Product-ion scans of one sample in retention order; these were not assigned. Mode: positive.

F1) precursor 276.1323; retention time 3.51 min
strong (>30%): 146.0547 188.0670
medium (5-30%): 110.0662 118.0590 120.0736 130.0590 132.0753 144.0754 147.0584 159.0866 170.0556 189.0716 205.0925
weak (<5%): 130.0800

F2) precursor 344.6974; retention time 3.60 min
strong (>30%): 86.0871 129.0947 130.0805 141.0978 156.0970 183.1100 187.1027 201.1199 258.1438
medium (5-30%): 84.0726 136.0698 142.0809 157.1297 169.0918

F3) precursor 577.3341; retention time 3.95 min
strong (>30%): 120.0732 147.0705 171.1089 318.1800 457.1969
medium (5-30%): 130.0443 143.1127 159.0864 201.1194 233.1625 260.1571 331.1631 411.1898 458.1980

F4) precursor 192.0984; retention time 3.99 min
strong (>30%): 134.0531 150.0858 181.0699 192.0983
medium (5-30%): 106.0564 107.0641 108.0730 122.0537 135.0382 144.0379 149.0780 151.0909 164.0653 174.0874

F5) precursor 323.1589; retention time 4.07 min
strong (>30%): 136.0692 164.0660
medium (5-30%): 124.0691 137.0730 165.0696 182.0773
weak (<5%): 86.0863 96.0722 106.0567 120.0721 122.0535

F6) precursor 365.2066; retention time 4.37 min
strong (>30%): 121.0588 152.1025
medium (5-30%): 86.0875 101.0163 120.0739 122.0636 186.1082
weak (<5%): 93.0634

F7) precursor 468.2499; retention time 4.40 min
strong (>30%): 344.1722
medium (5-30%): 285.1592 343.1658 345.1765 387.1878 468.2501
weak (<5%): 120.0772 121.0811 143.0408 211.1210 271.1423 286.1617 287.1730 346.1763

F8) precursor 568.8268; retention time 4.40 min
strong (>30%): 86.0870 120.0739 199.1770 227.1735
medium (5-30%): 136.0693 171.1068 175.1166 181.0952 199.1052 200.1790 215.1085 229.1510 232.1371 297.1542

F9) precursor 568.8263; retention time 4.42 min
strong (>30%): 86.0871 120.0736 199.1772 227.1741
medium (5-30%): 171.1084 175.1133 199.1039 215.1102 217.1307 229.1517 297.1530 318.1776 378.1748 496.2476

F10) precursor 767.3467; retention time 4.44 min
strong (>30%): 519.1982 767.3503
medium (5-30%): 501.1867 520.2043 521.1998 642.2609 643.2712
weak (<5%): 159.0862 229.1553 502.1849 522.2057 644.2737 764.3353 765.3254

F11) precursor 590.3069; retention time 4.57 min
strong (>30%): 343.1647 344.1713
medium (5-30%): 345.1742 466.2339 467.2408 468.2491 469.2555

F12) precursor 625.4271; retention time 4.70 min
strong (>30%): 622.0286
medium (5-30%): 540.0059 623.0317
weak (<5%): 229.1518 393.9696 413.9779 455.9889 475.9948 477.9881 541.0090 558.0159

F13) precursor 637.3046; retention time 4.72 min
strong (>30%): 343.1648
medium (5-30%): 344.1676 345.1715 464.2175 466.2310 637.3065
weak (<5%): 465.2219 467.2403 512.2197 513.2276 589.3005

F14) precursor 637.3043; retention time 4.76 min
strong (>30%): 343.1649
medium (5-30%): 333.0636 344.1674 464.2174 465.2232 466.2304 467.2395 637.3038
weak (<5%): 345.1738 450.1991 512.2203 589.3022

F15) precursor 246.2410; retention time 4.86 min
strong (>30%): 246.2410
medium (5-30%): 88.0666 106.0788 228.2301
weak (<5%): 120.0758 184.1991 202.2120 229.2341

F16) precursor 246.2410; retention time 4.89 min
strong (>30%): 246.2415
medium (5-30%): 88.0659 106.0788 202.2137 228.2296 229.2319
weak (<5%): 102.0824

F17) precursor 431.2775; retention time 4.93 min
strong (>30%): 431.2760
weak (<5%): 355.2630

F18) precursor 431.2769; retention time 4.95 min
strong (>30%): 431.2768
medium (5-30%): 86.0871 147.1117 375.2074 429.2637

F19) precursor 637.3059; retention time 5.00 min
strong (>30%): 465.2257 466.2328 512.2223 513.2270
medium (5-30%): 438.2025 439.2068 450.2027 451.2087 464.2187 467.2372 514.2285 589.3013 637.3060
weak (<5%): 515.2278

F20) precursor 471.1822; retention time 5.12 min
strong (>30%): 281.0974 299.1090 367.1366 385.1448 471.1822
medium (5-30%): 195.0586 213.0699 214.0734 282.1016 300.1105 355.1856 355.2624 415.2060 431.2784

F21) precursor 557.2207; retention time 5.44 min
strong (>30%): 142.9327 281.0970 299.1084 367.1354 385.1495 557.2222
medium (5-30%): 195.0587 213.0716 368.1372 453.1698 457.3328 471.1850 517.2240 518.2280

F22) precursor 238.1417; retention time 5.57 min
strong (>30%): 178.1187
medium (5-30%): 109.0568 119.0779 136.1068 148.0708 179.1210 238.1419
weak (<5%): 108.0732 121.0807 137.0891 139.0326 149.0779 150.1225 195.0967

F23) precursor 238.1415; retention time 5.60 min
strong (>30%): 178.1186
medium (5-30%): 109.0571 119.0785 136.1057 148.0701 150.1225 179.1217 238.1421
weak (<5%): 94.0577 108.0731 121.0813 135.0969 137.0901 162.0880

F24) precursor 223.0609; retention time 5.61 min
strong (>30%): 190.9963 207.0291 209.0091
medium (5-30%): 191.9987 196.9748 198.9872 208.0298 210.0081 211.0080

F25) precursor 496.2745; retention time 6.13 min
strong (>30%): 184.0695 414.3007
medium (5-30%): 107.0784 142.9330 189.1620 201.1603 210.1070 236.1475 262.1440 264.1557 401.3405 415.3138 416.3170 437.1951

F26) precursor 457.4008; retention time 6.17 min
strong (>30%): 116.0632 158.0763 398.3261 457.4008
medium (5-30%): 112.0686 380.3164 381.3189 399.3325
weak (<5%): 83.0745 114.0471 121.0960 184.0696 282.2775 283.2225

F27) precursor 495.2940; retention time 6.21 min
strong (>30%): 184.0687 236.1480 414.3024
medium (5-30%): 95.0779 104.0968 105.0637 159.1124 161.1279 175.1432 185.0717 210.1090 262.1380 415.3008 437.1924

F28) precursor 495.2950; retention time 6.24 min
strong (>30%): 184.0693
medium (5-30%): 104.0990 109.0937 121.0934 124.9921 210.1108 236.1467 262.1422 333.2439 414.3010 415.3011
weak (<5%): 93.0607 159.1122 437.1904

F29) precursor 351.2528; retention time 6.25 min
strong (>30%): 91.0448 93.0611 105.0621 107.0784 119.0783 121.0947 133.0955 147.1112 149.1264 161.1275 171.1125 175.1443 241.1924 259.2043

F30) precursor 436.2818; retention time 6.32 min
strong (>30%): 264.2662 282.2776
medium (5-30%): 84.0708 95.0770 265.2693 283.2849 299.2564 303.1164 362.2441 418.2652 436.2799
weak (<5%): 109.0931 363.2452 419.2823

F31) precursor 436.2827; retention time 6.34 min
strong (>30%): 264.2658
medium (5-30%): 155.0056 265.2703 282.2800 299.2603 436.2843
weak (<5%): 266.2782

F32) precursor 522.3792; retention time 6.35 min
strong (>30%): 522.3776
medium (5-30%): 184.0698
weak (<5%): 100.1037 105.0598 119.0806 133.0976 144.0957 145.0441 236.1484 361.2762 407.2183 504.3664 519.2997 520.3642

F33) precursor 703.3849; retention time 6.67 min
strong (>30%): 184.0699 703.3873
medium (5-30%): 541.3346
weak (<5%): 104.0989 176.9883 194.9988 349.0050 542.3358 647.2501 701.3622

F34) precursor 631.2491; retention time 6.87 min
strong (>30%): 221.0007 455.2172 631.2474
medium (5-30%): 116.9850 456.2202 457.2241
weak (<5%): 104.9847 118.9660 153.0121 170.9986 563.3207 628.2864

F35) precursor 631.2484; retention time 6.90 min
strong (>30%): 220.9997 455.2167 456.2199 631.2492
medium (5-30%): 104.9850 116.9851
weak (<5%): 222.0063 437.1991 457.2278

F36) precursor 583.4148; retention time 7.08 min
strong (>30%): 153.0125 515.3179
medium (5-30%): 119.0787 121.0942 133.0954 139.0325 145.0960 157.0963 159.1110 165.0880 173.1297 221.1512 287.1980 516.3240

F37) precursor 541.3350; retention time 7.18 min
strong (>30%): 541.3354
medium (5-30%): 539.2671
weak (<5%): 200.9477 311.2575 511.2679 539.3154

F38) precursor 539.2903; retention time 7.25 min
strong (>30%): 95.0766 111.0364 127.0358 132.9896 184.0683 190.9966 239.2323 313.2716 361.2346 537.2951 539.2888
medium (5-30%): 200.9474

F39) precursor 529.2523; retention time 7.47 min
strong (>30%): 198.9704 341.3051 437.2030 529.2523
medium (5-30%): 155.0056 342.3096 438.2067
weak (<5%): 98.9748 173.0176 199.9731 216.9802 267.2684 354.3037 439.2080

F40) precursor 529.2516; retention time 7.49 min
strong (>30%): 198.9702 341.3047 342.3088 437.2036
medium (5-30%): 88.0298 95.0764 98.9753 155.0061 173.0178 216.9802 354.2998 438.2086 529.2502
weak (<5%): 421.2697

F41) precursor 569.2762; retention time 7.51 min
strong (>30%): 537.2498 538.2542
medium (5-30%): 465.2360 509.2578 539.2598 552.2688 569.2749
weak (<5%): 437.2269 466.2380 483.2465 540.2535 551.2634 553.2762 567.2889

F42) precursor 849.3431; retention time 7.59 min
strong (>30%): 281.0984 367.1349 453.1743 849.3430
medium (5-30%): 184.0676 385.1454 471.1801 539.2098 540.2207 625.2411 643.2583 711.2823 712.2856 797.3171

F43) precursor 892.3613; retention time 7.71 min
strong (>30%): 367.1360 892.3596
medium (5-30%): 281.0985 347.1992 385.1504 453.1729 471.1793 539.2097 557.2269 625.2510 711.2833 712.2846 754.2971 797.3123

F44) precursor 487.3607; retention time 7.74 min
strong (>30%): 487.3611
medium (5-30%): 313.2722
weak (<5%): 81.0597 173.0169 176.9887 314.2760 389.3042 399.2204

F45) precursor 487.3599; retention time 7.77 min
strong (>30%): 487.3611
medium (5-30%): 176.9881 194.9976 251.0274 313.2705 399.2247
weak (<5%): 337.2678

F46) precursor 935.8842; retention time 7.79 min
strong (>30%): 935.8793
medium (5-30%): 281.0969 299.1078 367.1381 385.1464 453.1732 469.2929 471.1806 539.2089 557.2217 625.2407 711.2814 797.3179 883.3546

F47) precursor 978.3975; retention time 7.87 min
strong (>30%): 978.3965
medium (5-30%): 281.1000 282.1013 367.1378 385.1471 453.1758 539.2169 625.2498 711.2813 797.3120 840.3314 883.3394 935.3629 935.8923

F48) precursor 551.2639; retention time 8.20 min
strong (>30%): 549.2501 551.2655
medium (5-30%): 369.3336 423.2560 463.2150 478.2356 479.2379 479.2864 490.2398 491.2398 505.2632 521.2502 523.2723 524.2761

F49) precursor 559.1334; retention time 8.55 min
strong (>30%): 559.1305
medium (5-30%): 184.8868
weak (<5%): 198.9708 557.2726

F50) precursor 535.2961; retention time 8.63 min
strong (>30%): 176.9885 194.9995 341.3047 535.2960
medium (5-30%): 117.0482 269.0409 342.3097 443.2591 455.2143 456.2175 461.2598 509.2966 517.2943 533.2462

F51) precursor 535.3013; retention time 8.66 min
strong (>30%): 176.9893 194.9995 341.3058 535.3054
medium (5-30%): 117.0475 269.0387 342.3084 443.2577 455.2179 461.2578 506.2330 509.2920 517.2881 522.2611

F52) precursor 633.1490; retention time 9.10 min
strong (>30%): 633.1492
medium (5-30%): 145.0448 631.4741
weak (<5%): 127.0302 184.8865 287.0098 355.0714 357.0672

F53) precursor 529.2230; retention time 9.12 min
strong (>30%): 529.2231
medium (5-30%): 184.8849 456.2346 457.2357 458.2457
weak (<5%): 441.2110 442.2180 443.2245 444.2222 459.2478 483.2198 486.2333 501.2254 503.2409

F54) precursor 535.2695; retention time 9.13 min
strong (>30%): 533.2546 535.2713
medium (5-30%): 460.2641 461.2663 507.2771 532.2413
weak (<5%): 184.8856 445.2377 446.2434 447.2207 459.2481 506.2393 508.2871 518.2324

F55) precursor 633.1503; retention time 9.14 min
strong (>30%): 633.1494
medium (5-30%): 631.4694
weak (<5%): 145.0438 357.0711 384.7726

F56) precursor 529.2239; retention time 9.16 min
strong (>30%): 529.2252
medium (5-30%): 184.8875 456.2323 457.2360 458.2439 460.2636
weak (<5%): 190.8961 283.2555 341.3085 441.2094 444.2313 501.2336 516.2115 518.2310

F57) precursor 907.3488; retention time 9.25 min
strong (>30%): 907.3479
weak (<5%): 184.0678 283.0181 337.2672 515.1983

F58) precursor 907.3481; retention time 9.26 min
strong (>30%): 907.3496
medium (5-30%): 283.0189
weak (<5%): 184.0701 904.0131

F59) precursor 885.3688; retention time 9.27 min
strong (>30%): 119.0784 689.2386 767.2902 768.2903 807.3238 885.3676
medium (5-30%): 455.1019 495.1332 571.1646 575.2673 649.2081 650.2159 690.2401 808.3250

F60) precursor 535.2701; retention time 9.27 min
strong (>30%): 535.2703
medium (5-30%): 282.2775 447.2079 460.2689 495.2964 507.2734 532.2443 532.3644 533.2565
weak (<5%): 184.8847 434.2509 492.2465 508.2762 517.2215

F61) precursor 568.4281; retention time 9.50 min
strong (>30%): 119.0793 131.0790 133.0945 145.0951 157.0961 159.1119 171.1125 173.1292 175.1430 185.1292 197.1292 209.1306 211.1448 338.2619

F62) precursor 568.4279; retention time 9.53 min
strong (>30%): 119.0790 133.0950 145.0953 147.1115 157.0960 159.1121 171.1128 173.1282 175.1440 183.1140 185.1289 197.1293 209.1298 211.1446

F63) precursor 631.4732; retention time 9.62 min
strong (>30%): 631.4706
medium (5-30%): 190.8943 327.2268 328.2329 601.4641
weak (<5%): 284.8147 602.4631

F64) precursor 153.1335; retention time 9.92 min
strong (>30%): 153.1338
medium (5-30%): 96.0727 98.0742 125.1002
weak (<5%): 97.0676 111.0855

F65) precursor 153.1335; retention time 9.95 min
strong (>30%): 153.1333
medium (5-30%): 96.0721 98.0734 125.1015

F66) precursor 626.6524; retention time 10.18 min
strong (>30%): 623.0336 624.0341
medium (5-30%): 190.8972 394.9694 476.9997 477.9913 540.0086 541.0076 542.0101 559.0266 622.0174 625.0341
weak (<5%): 332.9572 456.9862

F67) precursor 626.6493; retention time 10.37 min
strong (>30%): 190.8999 623.0305 624.0346
medium (5-30%): 290.9269 347.0913 415.9784 478.9885 540.0010 541.0052 542.0103 559.0202 560.0220 622.0201 625.0312

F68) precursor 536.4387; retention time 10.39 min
strong (>30%): 119.0788 123.1098 145.0953 147.1119 157.0963 159.1124 169.0967 183.1117 185.1271 187.1450 209.1288 211.1460 388.3121 444.3763

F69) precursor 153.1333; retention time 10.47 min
strong (>30%): 153.1335
medium (5-30%): 96.0717 125.1017
weak (<5%): 98.0770

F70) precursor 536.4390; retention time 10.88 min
strong (>30%): 105.0627 119.0788 121.0942 133.0950 145.0962 147.1115 157.0960 159.1122 161.1280 171.1124 177.1604 197.1286 209.1290 444.3752

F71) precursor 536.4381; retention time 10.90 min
strong (>30%): 119.0786 121.0947 133.0952 145.0961 147.1107 157.0956 159.1124 171.1128 175.1442 177.1595 183.1123 185.1283 197.1286 444.3757

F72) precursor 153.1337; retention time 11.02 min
strong (>30%): 153.1341
medium (5-30%): 96.0731 125.1014
weak (<5%): 98.0756

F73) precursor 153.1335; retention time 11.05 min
strong (>30%): 153.1341
medium (5-30%): 96.0721 125.1011
weak (<5%): 98.0745 111.0843 112.0936

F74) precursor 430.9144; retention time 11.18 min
strong (>30%): 90.9680 158.9590 226.9483
medium (5-30%): 162.0444 347.0956 361.1105

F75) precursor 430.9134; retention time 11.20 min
strong (>30%): 90.9675 158.9588 226.9487
medium (5-30%): 162.0487 184.8852 361.1065 428.3069

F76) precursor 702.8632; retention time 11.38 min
strong (>30%): 158.9593 226.9489
medium (5-30%): 90.9677 362.9252
weak (<5%): 176.0639 227.9507 294.9380 430.9109

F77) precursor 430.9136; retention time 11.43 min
strong (>30%): 90.9682 158.9589 226.9483
medium (5-30%): 159.9610 361.1100
weak (<5%): 184.8899

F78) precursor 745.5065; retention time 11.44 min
strong (>30%): 83.0510
medium (5-30%): 158.9598 200.9485 226.9496 270.9731 336.9266 685.4376
weak (<5%): 90.9691 216.9183 649.5149 686.4387

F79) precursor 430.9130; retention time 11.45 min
strong (>30%): 90.9679 158.9589 226.9486
medium (5-30%): 361.1102
weak (<5%): 134.9971 156.9834 159.9629 162.0472 184.8827 347.0942 429.2804

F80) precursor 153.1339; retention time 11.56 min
strong (>30%): 153.1336
medium (5-30%): 96.0721 111.0835 125.1003
weak (<5%): 98.0753

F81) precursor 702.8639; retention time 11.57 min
strong (>30%): 226.9492
medium (5-30%): 90.9679 158.9593 362.9259 430.9150
weak (<5%): 227.9552 294.9400

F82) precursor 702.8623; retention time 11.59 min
strong (>30%): 226.9488
medium (5-30%): 90.9673 158.9589 294.9392 362.9258 430.9103
weak (<5%): 227.9529

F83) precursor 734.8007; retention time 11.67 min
strong (>30%): 226.9492
medium (5-30%): 90.9671 158.9595 362.9251
weak (<5%): 227.9510 294.9395 430.9131 673.5017

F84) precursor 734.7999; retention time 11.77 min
strong (>30%): 226.9489
medium (5-30%): 90.9679 158.9597 362.9259
weak (<5%): 216.9159 227.9530 294.9379 430.9165 673.4910

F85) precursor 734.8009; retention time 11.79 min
strong (>30%): 158.9596 226.9485
medium (5-30%): 90.9676 294.9359 362.9256
weak (<5%): 227.9540 228.9566 430.9119 673.4980 691.5133

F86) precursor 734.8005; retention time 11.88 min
strong (>30%): 226.9494
medium (5-30%): 90.9682 158.9599 362.9254 430.9159
weak (<5%): 200.9515 227.9512 294.9369 673.5114 691.5042

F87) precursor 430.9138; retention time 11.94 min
strong (>30%): 90.9679 158.9595 226.9490
medium (5-30%): 361.1084

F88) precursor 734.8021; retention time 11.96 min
strong (>30%): 226.9491
medium (5-30%): 90.9675 158.9590 362.9260 430.9179
weak (<5%): 227.9509 294.9355 673.5029 691.5121

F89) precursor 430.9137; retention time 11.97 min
strong (>30%): 90.9680 158.9592 226.9489
weak (<5%): 159.9653 361.1097

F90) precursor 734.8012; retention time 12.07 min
strong (>30%): 226.9493
medium (5-30%): 90.9683 158.9588 362.9271 430.9123
weak (<5%): 227.9520 294.9399 498.8990 673.5009 691.5094

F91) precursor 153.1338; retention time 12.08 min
strong (>30%): 153.1336
medium (5-30%): 96.0726 98.0748 111.0842 125.1010

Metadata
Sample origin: Kyphosus cinerascens
Acquired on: maXis
Preparation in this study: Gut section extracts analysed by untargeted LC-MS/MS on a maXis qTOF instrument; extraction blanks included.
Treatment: wild diet
Setting: wild-caught
Material: gut (foregut or midgut)
Data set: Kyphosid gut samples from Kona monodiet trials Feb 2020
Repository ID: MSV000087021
